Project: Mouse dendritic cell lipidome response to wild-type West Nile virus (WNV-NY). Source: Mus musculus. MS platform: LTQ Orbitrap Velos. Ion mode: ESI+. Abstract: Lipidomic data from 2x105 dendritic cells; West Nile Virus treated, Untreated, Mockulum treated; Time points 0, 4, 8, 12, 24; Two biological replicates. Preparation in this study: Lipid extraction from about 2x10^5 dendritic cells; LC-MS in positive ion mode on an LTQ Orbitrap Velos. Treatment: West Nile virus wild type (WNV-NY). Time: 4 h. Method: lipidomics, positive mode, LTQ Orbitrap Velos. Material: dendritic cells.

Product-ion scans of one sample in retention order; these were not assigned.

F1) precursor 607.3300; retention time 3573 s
m_z = [95.0865,97.1020,109.1021,147.0220,147.1182,148.1217,165.0338,223.0540,224.0573,225.0567,241.0648,242.0683,279.1171,280.1207,281.1229,297.1284,298.1310,299.1339,305.0360,335.1799,336.1837,337.1867,343.0896,344.0922,345.0932,361.0998,362.1033,363.1045,400.1573,418.1664,419.1688,438.1339,494.1974,495.2023,551.2680,607.3278]
h = [0.08,0.04,0.04,0.03,0.10,0.06,0.04,0.30,0.25,0.06,0.11,0.05,0.89,1.00,0.45,0.15,0.16,0.12,0.04,0.05,0.06,0.04,0.08,0.15,0.05,0.07,0.10,0.05,0.04,0.07,0.04,0.04,0.05,0.07,0.04,0.56]

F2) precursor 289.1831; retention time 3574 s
m_z = [93.0984,97.0313,112.0859,135.1137,137.0831,145.0681,149.1494,151.1752,152.1551,159.1821,163.0724,163.8505,177.2122,189.2161,191.2266,201.1407,203.2559,215.1800,217.1125,219.2785,224.9180,226.2639,227.0514,229.2042,233.2944,243.2757,245.1577,253.2719,271.2739,272.1326,275.1004,278.0476]
h = [0.04,0.03,0.03,0.19,0.13,0.04,0.19,0.08,0.04,0.02,0.20,0.07,0.16,0.06,0.22,0.12,0.04,0.08,0.02,0.36,0.06,0.04,0.02,0.11,0.34,0.10,0.12,0.20,1.00,0.13,0.06,0.03]

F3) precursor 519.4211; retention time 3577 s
m_z = [254.2274,255.1516,281.2535,309.3540,363.3112,429.3379,445.3632,446.3918,447.4550,465.5585,473.4842,477.4781,483.4878,487.5194,491.5650,500.5226,501.4828,502.5019]
h = [0.10,0.06,0.10,0.03,0.02,0.03,0.02,0.02,0.14,0.02,0.04,0.02,0.06,0.05,0.04,0.10,1.00,0.08]

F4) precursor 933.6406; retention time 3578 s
m_z = [237.0959,283.0553,287.0724,309.1796,311.1953,396.1933,518.7944,545.5175,546.5684,573.3416,593.2855,595.4946,635.5873,645.6140,647.4194,653.4205,659.5435,661.6588,664.0129,668.5192,673.6774,702.4946,748.3043,773.5693,776.6630,808.8071,820.7552,843.4451,873.9415,877.6224,878.5348,897.8495,901.5845,911.1517,915.5829,916.5039]
h = [0.08,0.10,0.16,0.11,0.09,0.08,0.10,0.10,0.17,0.11,0.14,0.09,0.09,0.15,0.16,0.15,0.11,0.07,0.11,0.10,0.27,0.09,0.14,0.08,0.14,0.08,0.07,0.14,0.19,0.96,0.14,0.14,0.18,0.09,1.00,0.25]

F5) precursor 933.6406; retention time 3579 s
m_z = [220.1359,286.9920,309.2823,517.6105,521.6963,523.4119,548.6795,555.5831,599.5513,603.3579,651.7750,652.7104,655.3611,659.5212,660.7047,669.5151,673.6215,717.2122,726.7509,739.4635,744.6686,785.9225,803.6273,807.6003,830.6097,839.7777,845.9341,863.7723,877.5919,888.8077,897.7189,898.6357,907.2766,915.7529,916.6317,925.2275]
h = [0.05,0.05,0.07,0.05,0.07,0.08,0.12,0.06,0.05,0.05,0.11,0.06,0.08,0.05,0.06,0.06,0.10,0.05,0.05,0.09,0.05,0.07,0.05,0.08,0.05,0.10,0.18,0.06,1.00,0.08,0.10,0.34,0.06,0.50,0.09,0.07]

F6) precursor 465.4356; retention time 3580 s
m_z = [347.3625,357.3846,375.3784,391.4083,393.3677,393.9791,411.4009,447.4438]
h = [0.04,0.08,0.34,0.03,1.00,0.04,0.05,0.20]

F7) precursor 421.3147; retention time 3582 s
m_z = [109.1198,111.1498,123.0787,125.1005,149.1174,151.1549,156.1269,157.1977,158.1370,179.2216,203.1313,221.1464,279.1949,282.3333,291.3062,294.3463,295.3238,305.2101,307.3297,309.2339,319.3166,323.3879,351.3901,365.2619,366.3808,375.4161,385.4267,386.3813,403.4175,404.4989]
h = [0.03,0.03,0.04,0.03,0.02,0.03,0.23,0.06,0.03,0.03,0.02,0.03,0.02,0.02,0.03,0.03,0.04,0.03,0.02,0.03,0.04,0.03,0.02,0.50,0.06,0.04,0.25,0.05,1.00,0.16]

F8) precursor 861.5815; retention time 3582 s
m_z = [97.0656,163.1137,184.0753,185.0781,205.1608,219.1765,256.7262,283.0218,284.0234,285.0262,314.3088,315.3116,316.3117,334.1816,387.1594,441.2068,529.0811,552.3489,579.7742,749.3093,770.5154,789.5908,828.4829]
h = [0.09,0.06,1.00,0.11,0.19,0.86,0.04,0.15,0.05,0.06,0.31,0.49,0.06,0.09,0.07,0.05,0.05,0.13,0.04,0.05,0.05,0.04,0.04]

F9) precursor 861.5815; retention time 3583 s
m_z = [219.1414,283.0302,362.2158,468.3491,524.2629,552.3407,574.3171,580.1370,742.5920,770.5497,771.6721,797.4725,798.4639,805.4910,806.3319,826.7300,842.7289,843.8802,844.7632]
h = [0.07,0.03,0.06,0.03,0.03,0.41,0.04,0.05,0.03,1.00,0.02,0.04,0.20,0.12,0.02,0.03,0.03,0.08,0.07]

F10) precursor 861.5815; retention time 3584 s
m_z = [219.1836,283.0384,362.2158,468.2839,524.4171,552.4062,574.2583,580.4127,620.2289,676.4330,770.5114,798.4144,805.4733,806.6035,826.7167,842.8706,843.6960,844.6279]
h = [0.07,0.02,0.06,0.03,0.02,0.42,0.04,0.05,0.02,0.03,1.00,0.22,0.10,0.02,0.02,0.03,0.07,0.06]

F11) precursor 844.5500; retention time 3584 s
m_z = [107.0502,135.0818,149.0975,163.1134,184.0753,191.1450,219.1766,247.2087,278.1165,283.2654,334.1798,380.1845,408.2171,552.3476,626.3869,770.5178]
h = [0.05,0.17,0.16,0.13,0.09,0.15,1.00,0.04,0.08,0.02,0.15,0.03,0.62,0.08,0.06,0.17]

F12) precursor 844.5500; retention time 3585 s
m_z = [191.0884,219.2251,241.0575,247.2592,334.2045,408.1931,486.2486,498.2462,514.3301,526.3361,552.3843,554.3248,592.1921,619.6722,620.3199,626.3799,627.3412,676.3866,770.5193,787.6323,788.4919,809.7229,826.7579,827.6752]
h = [0.04,0.04,0.10,0.04,0.02,0.26,0.06,0.21,0.08,0.13,0.03,0.04,0.05,0.09,0.78,1.00,0.02,0.06,0.30,0.03,0.08,0.05,0.03,0.03]

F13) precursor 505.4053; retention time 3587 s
m_z = [235.2151,240.2110,249.3061,263.2743,267.3131,281.3314,282.2399,283.1610,299.3044,305.3371,389.4809,403.3690,417.3578,433.5133,445.8609,449.4609,450.2486,451.2199,459.5082,461.3690,463.4678,469.5199,474.3916,486.8971,487.5248,488.4017,497.0315]
h = [0.04,0.03,0.08,0.02,0.02,0.08,0.06,0.02,0.03,0.02,0.03,0.03,0.02,0.13,0.02,0.04,0.03,0.03,0.07,0.02,0.03,0.10,0.02,0.02,1.00,0.34,0.03]

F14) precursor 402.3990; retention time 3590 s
m_z = [154.8897,219.2150,258.7898,283.2659,296.7857,321.7624,346.0490,347.0425,384.3710,400.4115]
h = [0.20,0.19,0.20,0.79,0.19,0.21,0.44,1.00,0.26,0.22]

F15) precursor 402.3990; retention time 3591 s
m_z = [135.9799,172.1187,177.1522,178.0927,189.0072,191.1535,205.1991,209.1691,231.1895,233.2764,234.2020,241.2369,248.1442,261.1813,262.2352,283.3344,290.2981,299.3303,301.3606,311.1904,314.2775,318.2487,320.3691,328.3573,345.2256,346.1476,346.9868,358.2886,366.3943,367.3317,370.4345,374.4266,384.4128,385.3562,386.3448,392.2669]
h = [0.08,0.08,0.07,0.10,0.07,0.12,0.08,0.11,0.10,0.08,0.07,0.07,0.13,0.13,0.17,0.69,0.23,0.09,0.08,0.08,0.16,0.12,0.17,0.14,0.14,0.84,0.42,0.08,0.09,0.22,0.15,0.13,1.00,0.90,0.09,0.11]

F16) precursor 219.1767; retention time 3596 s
m_z = [107.1189,121.1106,141.0584,141.9103,149.1590,151.1839,156.9925,161.0670,176.1354,177.1124,203.1447,215.2422]
h = [0.15,0.11,0.67,0.04,0.47,0.05,0.09,0.05,0.06,0.13,1.00,0.06]

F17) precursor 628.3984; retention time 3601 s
m_z = [145.0719,199.0980,213.2384,215.2234,262.3138,270.2490,271.2221,285.2567,297.3007,312.2443,315.1857,339.3632,340.3492,341.3181,342.3701,343.3060,345.2314,355.3651,363.3669,390.1410,396.4729,451.2321,465.7107,493.5086,500.1584,516.5468,536.4648,565.6315,572.3498,585.7971,593.5640,594.4748,598.4528,600.6088,610.5458,611.5810]
h = [0.03,0.04,0.03,0.03,0.03,0.03,0.04,0.06,0.05,0.04,0.04,0.45,0.26,1.00,0.84,0.04,0.03,0.04,0.05,0.05,0.03,0.07,0.03,0.08,0.03,0.05,0.04,0.05,0.17,0.04,0.14,0.04,0.04,0.04,0.51,0.39]

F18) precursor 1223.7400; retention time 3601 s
m_z = [210.1147,236.7508,264.2604,264.2716,270.2155,324.9770,443.1821,444.1792,499.2449,500.2483,501.2530,555.3094,556.3123,557.3141,611.3669,612.3739,613.3792,638.8326,727.6415,796.9220,830.7831,844.9735,1164.7836]
h = [0.03,0.03,0.03,0.03,0.03,0.03,0.05,0.07,0.79,1.00,0.33,0.42,0.61,0.26,0.06,0.09,0.08,0.03,0.04,0.04,0.04,0.03,0.04]

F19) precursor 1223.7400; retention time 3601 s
m_z = [443.2430,444.2233,499.3234,500.3247,501.2966,555.3991,556.3868,557.3773,611.4568,612.4487,613.4254]
h = [0.03,0.03,0.22,0.29,0.11,0.18,0.28,0.12,0.53,1.00,0.44]

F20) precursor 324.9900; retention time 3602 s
m_z = [309.9652,324.9899]
h = [0.02,1.00]

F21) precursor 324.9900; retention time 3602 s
m_z = [97.1297,115.1363,119.0997,135.1807,147.1492,149.1189,163.1239,165.1665,168.1301,177.2250,184.1880,193.1881,205.2209,213.1646,253.1997,255.2700,259.2876,265.2079,268.1974,269.2303,271.2660,275.2860,279.2729,280.1509,306.3375,307.2854,308.3522,310.9897]
h = [0.36,0.05,0.06,0.07,0.04,0.24,0.06,0.07,0.10,0.04,0.07,0.07,0.20,0.12,0.33,0.09,0.07,0.11,0.09,0.58,1.00,0.06,0.29,0.10,0.07,0.84,0.50,0.08]

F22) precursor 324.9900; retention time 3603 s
m_z = [97.1225,109.0544,125.1592,129.1740,137.0219,139.1241,141.1120,143.0286,149.1801,153.1694,165.1249,169.0855,173.0862,177.0827,179.1793,187.1742,211.2092,220.2758,227.2210,235.2504,251.1534,253.3003,257.2147,261.8043,269.1178,271.3391,281.2238,289.2549,293.3150,297.3036,305.2905,306.1708,307.2442,308.3661,309.0502]
h = [0.41,0.03,0.24,0.06,0.03,0.05,0.06,0.03,0.07,0.18,0.05,0.03,0.07,0.05,0.06,0.07,0.11,0.04,0.06,0.25,0.03,0.32,0.05,0.04,0.63,0.46,0.03,0.45,0.17,0.10,0.05,0.04,1.00,0.39,0.03]

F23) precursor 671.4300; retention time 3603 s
m_z = [184.1065,311.3746,363.3104,519.5267,611.4603,612.4246,613.5734,615.7146,642.6258,652.5128,653.6420,654.5150]
h = [0.02,0.02,0.03,0.04,0.12,1.00,0.08,0.02,0.02,0.05,0.21,0.08]

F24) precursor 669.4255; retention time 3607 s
m_z = [151.1428,269.2569,281.0018,294.0492,295.3251,311.3791,317.2203,340.1893,483.3331,487.6965,489.4597,492.5250,494.0684,501.7689,504.9322,506.0914,529.2722,540.2434,569.4467,611.4092,613.4399,624.3738,634.1216,634.7321,649.7893,651.4832,652.2745]
h = [0.09,0.03,0.05,0.09,0.60,0.05,0.05,0.17,0.03,0.06,0.04,0.08,0.05,0.06,0.05,0.07,0.04,0.03,0.02,0.93,0.05,0.02,0.04,0.12,0.05,0.22,1.00]

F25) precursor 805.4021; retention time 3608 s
m_z = [116.9693,184.0755,185.0791,195.0383]
h = [0.34,0.39,0.02,1.00]

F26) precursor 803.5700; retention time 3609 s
m_z = [108.0709,109.1296,184.0750,193.2237,219.1764,220.1798,300.1030,326.2847,330.3625,349.2726,436.9705,450.4016,490.3826,564.3901,580.6375,753.8666]
h = [0.04,0.04,1.00,0.06,0.52,0.45,0.05,0.04,0.05,0.04,0.05,0.04,0.04,0.05,0.05,0.05]

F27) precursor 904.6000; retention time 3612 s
m_z = [227.1319,270.2549,284.0309,324.1993,339.2152,354.2709,371.3123,396.3715,399.1949,451.7537,487.5469,494.1249,547.4177,551.1448,581.4015,593.3673,604.9012,605.6487,611.3136,620.5583,632.5742,648.6654,659.6350,669.3196,671.7893,717.5685,724.6165,795.1656,815.5143,848.4055,854.6019,866.8342,874.5803,875.5242,885.7550,891.2195]
h = [0.29,0.27,0.30,0.20,0.31,0.21,0.23,0.19,0.37,0.21,0.28,0.22,0.21,0.20,0.26,0.21,0.26,0.61,0.23,0.44,0.23,0.62,0.34,0.34,0.19,0.23,0.27,0.23,0.52,1.00,0.42,0.29,0.21,0.47,0.19,0.39]

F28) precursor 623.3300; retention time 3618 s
m_z = [361.0896,387.1589,417.1414,417.7482,511.1819,566.2714,567.2651]
h = [0.17,0.02,1.00,0.05,0.02,0.02,0.07]

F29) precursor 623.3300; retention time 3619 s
m_z = [361.0879,387.1259,417.1274,417.7909,434.1576,511.2030,566.2766,567.2671]
h = [0.16,0.02,1.00,0.05,0.02,0.02,0.03,0.07]

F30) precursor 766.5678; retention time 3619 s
m_z = [91.0559,95.0867,109.1022,133.1020,156.1401,184.0754,185.0787,255.2352,264.2702,265.2567,309.2849,325.3123,339.2926,499.2469,625.5248]
h = [0.02,0.03,0.03,0.02,0.19,1.00,0.02,0.02,0.03,0.02,0.02,0.03,0.07,0.05,0.22]

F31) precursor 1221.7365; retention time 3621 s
m_z = [443.1810,499.2450,555.3082,611.3712]
h = [0.07,1.00,0.57,0.17]

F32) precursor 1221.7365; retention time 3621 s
m_z = [443.1674,499.2837,555.3198,611.3810]
h = [0.03,0.30,0.29,1.00]

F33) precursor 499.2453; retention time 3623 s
m_z = [367.1508,387.1197,388.1231,443.1828,444.1862,499.2463]
h = [0.05,0.15,0.03,0.65,0.16,1.00]

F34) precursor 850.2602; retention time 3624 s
m_z = [139.0657,147.1746,149.0471,184.0755,221.0849,223.0659,258.2508,276.1261,281.0560,285.0130,293.0651,293.1451,299.0665,331.1290,341.0229,355.0738,359.0326,387.0975,387.1982,443.1683,456.1270,472.4793,499.2214,500.1245]
h = [0.03,0.04,0.08,1.00,0.05,0.23,0.05,0.04,0.14,0.24,0.04,0.04,0.24,0.04,0.08,0.86,0.33,0.06,0.06,0.10,0.04,0.04,0.10,0.04]

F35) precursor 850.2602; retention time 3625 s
m_z = [206.9458,223.0185,266.9414,280.9752,297.0167,341.0612,355.0410,355.8746,371.0484,389.1887,429.0652,445.0438,503.0709,519.1787,549.5782,550.5576,551.5409,577.1700,578.3075,579.3926,580.3768,593.1549,597.3848,643.3440,799.1477,813.2622,814.4630,815.1780,815.8912,831.6569,832.6061,833.7435]
h = [0.03,0.03,0.06,0.18,0.04,0.10,0.83,0.02,0.25,0.03,0.22,0.32,0.31,0.10,0.02,0.02,0.05,0.23,0.03,0.12,0.03,0.06,0.03,0.03,0.02,0.04,0.25,1.00,0.03,0.05,0.08,0.04]

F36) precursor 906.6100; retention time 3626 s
m_z = [235.0851,295.3088,309.2576,409.4887,419.3353,420.1497,430.1211,434.1869,440.4597,483.2498,493.4355,520.4544,580.4526,583.0961,605.6965,607.8599,608.6729,628.1815,629.7617,633.6307,663.8230,664.4638,690.6244,706.4287,724.7020,738.6028,846.4757,849.6907,850.5385,861.6798,865.5243,870.3594,874.6525,888.7949,889.6259,906.5977]
h = [0.09,0.08,0.20,0.08,0.12,0.07,0.07,0.07,0.07,0.10,0.11,0.14,0.07,0.08,0.08,0.08,0.08,0.09,0.13,0.09,0.10,0.06,0.07,0.09,0.10,0.09,0.11,0.07,0.18,0.06,0.13,0.07,0.08,0.85,0.18,1.00]

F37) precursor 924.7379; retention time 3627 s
m_z = [286.2529,311.3472,335.3156,339.3471,343.3101,416.3470,465.6563,468.4576,469.3303,470.3355,479.2267,488.1111,506.9276,563.6138,581.4894,585.4728,618.3463,621.3328,638.5526,654.6805,655.5663,679.5909,686.1293,686.7931,687.6293,688.4911,706.4288,718.6249,816.7317,838.5896,868.7095,880.7871,886.6372,889.9340,906.8633,907.7070]
h = [0.10,0.33,0.10,0.15,0.34,0.11,0.12,0.74,0.65,0.14,0.11,0.22,0.18,0.11,0.13,0.16,0.14,0.12,0.11,0.12,0.10,0.10,0.12,0.10,0.15,0.12,1.00,0.17,0.10,0.38,0.11,0.19,0.10,0.12,0.42,0.16]

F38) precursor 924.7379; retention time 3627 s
m_z = [226.9991,283.2998,306.3638,325.3514,339.3905,343.2772,394.8324,467.1300,468.2970,469.3570,479.2890,488.2931,546.5996,599.6923,625.5958,631.5465,642.4706,650.3481,664.8014,665.5851,670.6318,687.5891,688.5101,704.3643,706.3234,718.5386,723.6281,777.6349,807.3632,838.7515,850.7339,868.8174,870.6512,889.9059,906.8423,907.8289]
h = [0.17,0.30,0.16,0.14,0.15,0.22,0.16,0.55,1.00,0.94,0.64,0.15,0.13,0.20,0.24,0.13,0.18,0.14,0.14,0.14,0.13,0.13,0.73,0.23,0.65,0.15,0.16,0.13,0.15,0.22,0.16,0.49,0.24,0.16,0.77,0.71]

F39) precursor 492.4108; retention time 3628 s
m_z = [228.2168,282.2690,447.3417,473.5075,474.5363,475.5636]
h = [0.07,0.13,1.00,0.03,0.13,0.03]

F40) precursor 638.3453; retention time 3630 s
m_z = [337.0269,393.0913,394.0962,449.1357,450.1402,470.1351,499.2290,500.2253,525.1854,526.1896,581.2491,582.2523]
h = [0.04,0.05,0.08,0.07,0.05,0.02,0.03,0.02,0.08,0.27,0.14,1.00]
